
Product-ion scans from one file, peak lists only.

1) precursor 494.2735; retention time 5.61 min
#M/Z	Abund
108.9685	67
109.0662	53
122.1058	66
171.9364	63
220.0386	100
228.2580	64
228.2881	72
264.1523	71
360.2068	73

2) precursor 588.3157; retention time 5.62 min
#M/Z	Abund
55.9332	11
68.0754	9
150.0146	11
152.1969	10
214.9233	100
304.2418	13
479.2493	11
537.7441	10

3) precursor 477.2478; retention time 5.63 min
#M/Z	Abund
56.9156	13
69.0702	16
79.0542	18
81.0699	22
82.8699	12
95.0856	19
105.0701	50
131.0861	14
143.0854	23
144.0934	14
145.1007	17
155.0853	23
169.1021	15
171.1160	13
214.8530	100
229.8720	13
273.8508	12
304.2474	18

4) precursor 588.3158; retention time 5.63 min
#M/Z	Abund
116.9623	13
214.9245	100
304.2407	15
349.3119	11
376.0453	11

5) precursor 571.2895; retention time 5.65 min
#M/Z	Abund
55.9753	51
67.0545	70
69.0337	98
78.1065	49
90.9856	50
105.0699	55
109.1023	62
119.0851	65
142.0787	63
169.1016	69
197.0955	100
205.9441	56
233.1332	78
249.1273	65
349.3945	57
476.8132	64

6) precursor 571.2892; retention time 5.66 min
#M/Z	Abund
59.8891	12
69.0334	20
76.0276	14
86.9259	13
220.0465	20
225.0911	93
227.1073	24
238.8615	15
275.1428	23
293.1540	75
321.1844	67
345.1854	22
363.1946	100
381.2058	20

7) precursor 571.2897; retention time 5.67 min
#M/Z	Abund
58.9207	6
63.9949	6
120.9322	6
152.0669	6
154.0828	6
214.8966	42
225.0906	8
304.2501	12
317.1920	6
335.2007	8
345.1839	22
363.1960	100
381.2039	8
491.1049	7
503.1331	7
523.6659	8

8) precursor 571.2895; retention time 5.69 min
#M/Z	Abund
72.0893	56
77.0196	55
220.0462	100
384.9968	52
385.2549	58
440.3807	61
482.1346	53

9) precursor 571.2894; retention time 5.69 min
#M/Z	Abund
141.9397	13
214.8948	81
214.9212	43
225.0918	16
304.2666	19
321.3028	13
345.1846	21
363.1922	100
507.1680	13

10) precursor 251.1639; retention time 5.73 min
#M/Z	Abund
109.1013	3
121.1008	3
131.0855	3
135.0801	7
147.1164	3
163.1481	3
173.1323	100
177.0904	15
187.1480	15
189.1264	6
191.1062	3
191.1435	15
207.1387	3
215.1425	6
220.0453	3
221.1530	3
233.1531	34
251.1639	34

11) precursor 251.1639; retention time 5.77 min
#M/Z	Abund
107.0855	9
119.0848	8
173.1324	100
187.1484	11
191.1428	10
220.0458	10

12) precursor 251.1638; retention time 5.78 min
#M/Z	Abund
78.8875	10
95.9041	10
99.9627	11
155.1079	11
173.1320	100
177.0906	14
187.1479	22
218.1409	45
221.1533	42
233.1550	38
251.1627	40

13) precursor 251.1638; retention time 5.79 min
#M/Z	Abund
53.9398	19
69.0335	31
119.0858	30
131.0859	47
145.1012	42
173.1322	100
220.0301	32

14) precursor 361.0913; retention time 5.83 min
#M/Z	Abund
127.0391	2
135.0803	2
163.0754	4
173.1321	2
179.0703	5
189.0908	5
201.1268	19
215.1072	2
265.1601	2
283.1696	5
293.1536	6
297.0370	2
311.1660	9
328.0567	14
331.0448	14
345.0599	7
346.0680	25
361.0918	100

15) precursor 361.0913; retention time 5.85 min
#M/Z	Abund
125.0960	2
127.0387	5
135.0804	2
179.0700	3
189.0901	2
201.1272	13
213.0920	2
265.1584	3
275.0819	2
283.1691	7
293.1530	5
311.1643	8
315.0756	5
328.0571	15
331.0437	11
345.0591	6
346.0679	30
361.0916	100

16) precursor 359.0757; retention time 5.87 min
#M/Z	Abund
79.0543	27
81.0700	28
91.0543	51
93.0700	28
99.0441	19
105.0698	55
107.0854	31
117.0701	17
127.0388	17
129.0699	18
131.0848	27
143.0854	20
214.8543	37
243.0621	17
244.0634	21
260.0589	22
269.0453	19
303.0495	100

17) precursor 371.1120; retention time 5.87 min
#M/Z	Abund
83.0126	14
91.0542	17
103.0543	7
151.0391	19
159.0437	20
161.0599	10
163.0391	9
177.0546	19
185.0955	9
189.0541	8
195.0809	10
198.0674	32
213.0909	19
215.0697	9
226.0619	26
241.0856	100
264.0778	7
299.0548	7

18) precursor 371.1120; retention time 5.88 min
#M/Z	Abund
83.0128	5
207.0649	19
217.0494	5
241.0856	46
243.1010	6
269.0809	49
271.0964	7
279.1027	5
285.0755	3
297.0759	100
297.1115	9
299.0548	10
307.0963	10
310.0831	9
325.1070	9
327.1233	5
335.0902	9
353.1013	17

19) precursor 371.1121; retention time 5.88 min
#M/Z	Abund
83.0126	4
151.0389	5
177.0539	6
207.0649	20
213.0909	8
217.0499	5
241.0856	100
243.1008	6
269.0811	31
269.1156	4
271.0960	5
279.1003	6
285.0753	4
297.0751	25
297.1118	5
299.0545	8
307.0970	6
310.0836	8

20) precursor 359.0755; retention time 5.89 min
#M/Z	Abund
127.0388	41
131.0854	15
135.0802	24
163.0751	22
173.1325	15
189.0906	23
201.1272	16
273.0758	42
274.0790	17
275.0813	100
283.1689	14
285.0761	15
287.0815	66
315.0765	77
328.0576	58
331.0443	57
345.0612	38
346.0686	81

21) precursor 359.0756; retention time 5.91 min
#M/Z	Abund
107.0853	20
127.0389	28
131.0850	14
135.0802	20
272.0577	19
273.0757	41
274.0796	16
275.0807	78
285.0748	21
287.0805	61
297.0385	17
300.0601	27
303.0498	100
315.0765	17
328.0576	80
331.0449	75
345.0604	57
346.0673	28

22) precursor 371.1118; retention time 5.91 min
#M/Z	Abund
151.0387	4
207.0653	25
217.0483	3
241.0857	42
243.1011	3
269.0810	46
269.1136	3
271.0962	7
279.1016	6
297.0757	100
297.1108	7
299.0552	10
307.0951	10
310.0830	7
325.1063	11
327.1223	4
335.0901	10
353.0998	15

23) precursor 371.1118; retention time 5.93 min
#M/Z	Abund
83.0125	6
151.0388	5
207.0645	10
213.0905	8
217.0491	5
241.0857	100
243.1009	5
269.0809	32
269.1144	4
271.0961	6
279.1017	7
297.0750	25
297.1113	5
299.0542	8
307.0962	7
310.0828	8
338.0756	2

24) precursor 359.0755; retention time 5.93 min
#M/Z	Abund
135.0805	4
173.1317	4
269.0427	7
273.0773	23
274.0775	14
275.0807	55
285.0748	6
287.0822	47
297.0381	18
300.0616	25
303.0497	100
311.0555	5
315.0781	5
328.0575	84
329.0633	5
331.0443	89
345.0611	49
346.0675	29

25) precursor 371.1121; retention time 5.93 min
#M/Z	Abund
83.0129	4
207.0647	11
217.0491	5
241.0856	44
243.1017	5
269.0807	45
271.0963	6
279.1008	6
297.0760	100
297.1113	8
299.0557	10
307.0955	8
310.0834	8
325.1066	9
327.1216	5
335.0908	10
338.0785	4
353.1019	17

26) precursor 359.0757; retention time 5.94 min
#M/Z	Abund
91.0542	5
151.0387	8
177.0551	5
217.0499	5
220.0366	6
229.0493	7
243.0282	8
247.0594	6
257.0428	12
260.0316	8
269.0439	18
275.0537	16
275.0834	7
283.0588	6
285.0402	13
288.0265	8
303.0496	100
316.0213	9

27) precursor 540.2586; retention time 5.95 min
#M/Z	Abund
107.0488	10
137.0595	79
145.0648	10
151.0387	23
151.0752	17
153.0542	10
159.0802	8
162.0671	25
163.0751	93
171.0803	27
177.0910	28
188.0833	9
203.1065	100
216.0972	22
221.1176	72
227.1071	7
283.1325	9
311.1273	20

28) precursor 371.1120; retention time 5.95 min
#M/Z	Abund
83.0126	3
151.0386	3
207.0647	7
213.0908	7
217.0483	3
241.0858	100
243.1011	6
269.0809	31
269.1125	3
271.0958	6
279.1007	3
285.0768	3
297.0762	29
297.1115	5
299.0540	8
307.0962	7
310.0842	6

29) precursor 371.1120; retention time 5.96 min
#M/Z	Abund
83.0127	14
91.0542	11
135.0434	12
151.0387	16
159.0443	5
161.0594	11
163.0388	7
167.0851	6
177.0545	6
185.0963	5
195.0806	6
198.0672	28
211.0754	5
213.0908	19
215.0701	5
226.0616	28
241.0856	100
254.0926	6

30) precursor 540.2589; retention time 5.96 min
#M/Z	Abund
124.0589	12
137.0595	100
145.0641	11
151.0396	14
162.0674	20
163.0752	93
171.0808	18
177.0918	18
203.1072	96
221.1168	66
283.1316	21
305.0909	13

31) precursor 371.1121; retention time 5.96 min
#M/Z	Abund
83.0125	3
207.0646	5
217.0490	6
241.0856	41
243.1002	4
269.0808	49
269.1127	3
271.0951	7
279.1018	2
297.0757	100
297.1106	8
299.0551	9
307.0968	7
310.0845	10
325.1073	9
327.1216	3
335.0898	9
353.1000	15

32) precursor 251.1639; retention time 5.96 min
#M/Z	Abund
87.9919	9
111.0441	13
123.1158	14
165.0899	14
187.1484	14
205.1587	11
220.0314	15
220.0531	9
221.1538	100
222.1042	9
233.1529	49
251.1636	38

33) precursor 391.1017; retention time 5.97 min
#M/Z	Abund
82.8945	51
166.9468	56
220.0488	100
231.7625	55
240.9851	56
373.8613	70

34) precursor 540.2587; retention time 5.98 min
#M/Z	Abund
137.0591	100
151.0391	24
163.0748	23
203.1053	41
239.2332	21

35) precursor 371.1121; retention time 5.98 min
#M/Z	Abund
83.0127	9
151.0390	7
207.0650	4
213.0918	4
217.0497	3
218.9166	2
241.0857	100
243.1014	8
269.0809	32
271.0978	8
279.1018	7
285.0771	3
297.0759	30
297.1120	4
299.0553	7
307.0944	3
310.0838	10

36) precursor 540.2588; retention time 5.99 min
#M/Z	Abund
117.1306	51
132.9372	48
137.0595	100
143.8573	43
181.2135	42
217.7682	43
220.0518	73

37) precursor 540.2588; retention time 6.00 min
#M/Z	Abund
111.0142	19
115.8644	17
137.0593	27
203.1068	26
215.0219	32
215.0467	100

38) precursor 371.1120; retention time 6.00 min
#M/Z	Abund
116.9388	3
151.0390	5
194.2163	3
207.0646	5
213.0902	4
241.0859	100
243.1019	4
269.0808	37
271.0977	4
279.1029	3
297.0766	30
297.1118	5
299.0561	11
304.2498	4
307.0970	4
310.0833	5

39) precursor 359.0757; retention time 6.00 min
#M/Z	Abund
142.0326	4
210.1740	4
218.1525	7
218.1755	5
271.0600	4
273.0758	6
275.0807	20
287.0815	9
297.0385	16
300.0612	22
303.0136	7
303.0497	100
313.0302	4
317.0607	4
328.0571	69
331.0445	80
345.0596	48
346.0685	20

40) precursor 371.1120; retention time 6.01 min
#M/Z	Abund
215.0479	15
215.0736	5
217.0487	4
241.0860	43
243.1016	4
269.0813	51
271.0967	5
296.1702	3
297.0756	100
297.1109	10
299.0534	11
304.2588	5
307.0966	10
310.0826	6
325.1064	4
327.1223	4
335.0923	5
353.1010	18

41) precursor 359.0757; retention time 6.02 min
#M/Z	Abund
134.9435	5
220.0481	8
273.0768	9
275.0806	29
287.0822	10
297.0397	11
303.0494	21
315.0750	24
328.0577	75
331.0439	79
345.0605	46
346.0672	100

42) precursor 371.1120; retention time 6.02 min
#M/Z	Abund
83.0126	10
91.0541	9
95.0491	6
151.0389	12
161.0601	7
163.0389	8
181.0624	7
189.0539	10
198.0672	27
211.1330	6
213.0907	13
215.0574	48
226.0632	22
237.0415	5
241.0857	100
295.0613	7
304.2632	8

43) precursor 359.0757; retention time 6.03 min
#M/Z	Abund
215.0437	10
215.0692	23
269.0448	5
272.0614	5
275.0813	16
278.7887	5
285.0742	5
287.0808	9
297.0402	16
300.0611	20
303.0497	100
304.2468	6
313.0374	4
328.0161	7
328.0571	74
331.0446	79
345.0606	55
346.0675	22

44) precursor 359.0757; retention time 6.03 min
#M/Z	Abund
137.0601	5
151.0385	8
201.0544	6
220.0496	7
229.0494	9
243.0289	7
244.0642	5
247.0612	6
257.0442	21
269.0450	21
275.0528	7
283.0599	8
285.0389	6
288.0241	15
299.0550	5
300.0605	6
303.0495	100
316.0199	7

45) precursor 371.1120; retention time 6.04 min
#M/Z	Abund
67.0922	3
91.0947	3
138.8385	3
188.1245	3
207.0647	5
241.0855	49
269.0809	52
271.0952	4
297.0759	100
297.1114	12
299.0539	4
304.2486	3
307.0965	5
310.0836	7
325.1063	4
327.1210	4
335.0905	7
353.1013	17

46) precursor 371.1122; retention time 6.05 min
#M/Z	Abund
207.0647	5
213.0904	5
241.0859	100
268.2637	14
269.0804	34
271.0607	3
271.0941	4
297.0750	29
297.1076	4
307.0978	3
310.0813	7

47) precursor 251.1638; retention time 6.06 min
#M/Z	Abund
57.9111	58
68.0424	59
97.0287	76
119.0851	90
123.0154	66
220.0509	100

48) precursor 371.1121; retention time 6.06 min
#M/Z	Abund
71.9288	4
104.0527	4
106.9773	4
120.1338	4
207.0663	6
241.0854	34
259.0430	4
268.2641	54
269.0814	45
271.0939	5
297.0760	100
297.1126	7
299.0555	6
307.0995	6
310.0853	4
325.1059	6
335.0929	9
353.1020	16

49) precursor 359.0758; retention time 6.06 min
#M/Z	Abund
216.8468	6
220.0489	10
264.7313	6
266.1867	6
275.0815	11
277.9452	6
282.0757	5
297.0387	7
303.0507	12
309.0379	5
328.0565	65
331.0438	67
345.0599	44
346.0685	100

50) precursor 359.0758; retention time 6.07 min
#M/Z	Abund
105.0329	4
129.0183	7
269.0412	5
287.0812	4
297.0392	10
300.0633	27
303.0495	100
311.0535	6
313.0354	5
328.0569	71
331.0447	74
345.0595	43
346.0669	23

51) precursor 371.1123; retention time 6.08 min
#M/Z	Abund
78.9763	4
220.0538	5
241.0863	46
268.2627	66
269.0801	43
280.7186	5
297.0761	100
297.1104	11
299.0554	5
307.0970	16
310.0832	8
325.1073	5
335.0914	15
353.1017	10

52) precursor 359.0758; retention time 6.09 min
#M/Z	Abund
56.0101	5
65.9984	6
86.0926	6
105.0704	7
133.1245	5
220.0484	8
224.0297	6
275.0812	10
285.0420	6
297.0386	12
300.0633	31
303.0493	100
311.0545	6
328.0569	95
331.0448	87
345.0591	67
346.0681	27

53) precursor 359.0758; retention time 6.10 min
#M/Z	Abund
67.9502	5
68.9973	6
151.0390	9
192.9864	6
217.0498	10
229.0499	10
241.8036	6
243.0276	7
257.0436	21
269.0440	20
271.0570	6
272.0654	8
285.0394	9
288.0256	22
300.0606	9
303.0499	100
313.0320	7
316.0216	9

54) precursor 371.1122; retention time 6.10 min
#M/Z	Abund
83.0129	16
91.0545	9
99.8618	9
136.8956	9
151.0393	12
198.0680	37
220.0486	13
226.0628	12
241.0858	100
309.0779	9
313.3020	9

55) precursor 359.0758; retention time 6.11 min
#M/Z	Abund
70.8845	4
129.0179	6
202.0585	5
220.0312	6
269.0434	6
275.0818	11
287.0815	7
297.0387	26
300.0635	31
303.0501	100
313.0349	5
328.0574	89
331.0440	77
345.0599	59
346.0685	33

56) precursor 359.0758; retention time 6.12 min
#M/Z	Abund
151.0381	9
201.0540	8
217.0483	7
220.0471	9
229.0516	5
243.0293	7
243.0625	6
247.0606	7
257.0458	7
269.0438	20
271.0219	7
275.0550	11
283.0583	8
288.0273	9
299.0550	9
303.0500	100
315.0508	6
316.0208	7

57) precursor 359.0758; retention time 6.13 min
#M/Z	Abund
105.1323	5
220.0363	7
272.0653	9
287.0821	8
297.0396	22
300.0628	29
303.0500	100
311.0562	8
328.0579	90
331.0446	97
345.0611	51
345.8756	6
346.0686	28

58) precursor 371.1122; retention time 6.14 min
#M/Z	Abund
54.0199	3
85.8898	4
112.8919	4
207.0658	5
220.0465	8
228.2271	4
241.0856	36
269.0807	45
282.2082	4
297.0751	100
297.1115	7
310.0817	9
325.1087	5
335.0923	10
353.1022	17

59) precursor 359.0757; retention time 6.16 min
#M/Z	Abund
180.9460	7
198.1275	6
275.0834	9
297.0374	7
303.0494	14
328.0580	75
331.0451	71
345.0609	39
346.0685	100
355.3554	6

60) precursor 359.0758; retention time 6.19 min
#M/Z	Abund
136.1076	7
216.0195	7
303.0505	11
328.0577	75
331.0443	66
345.0600	42
346.0668	100
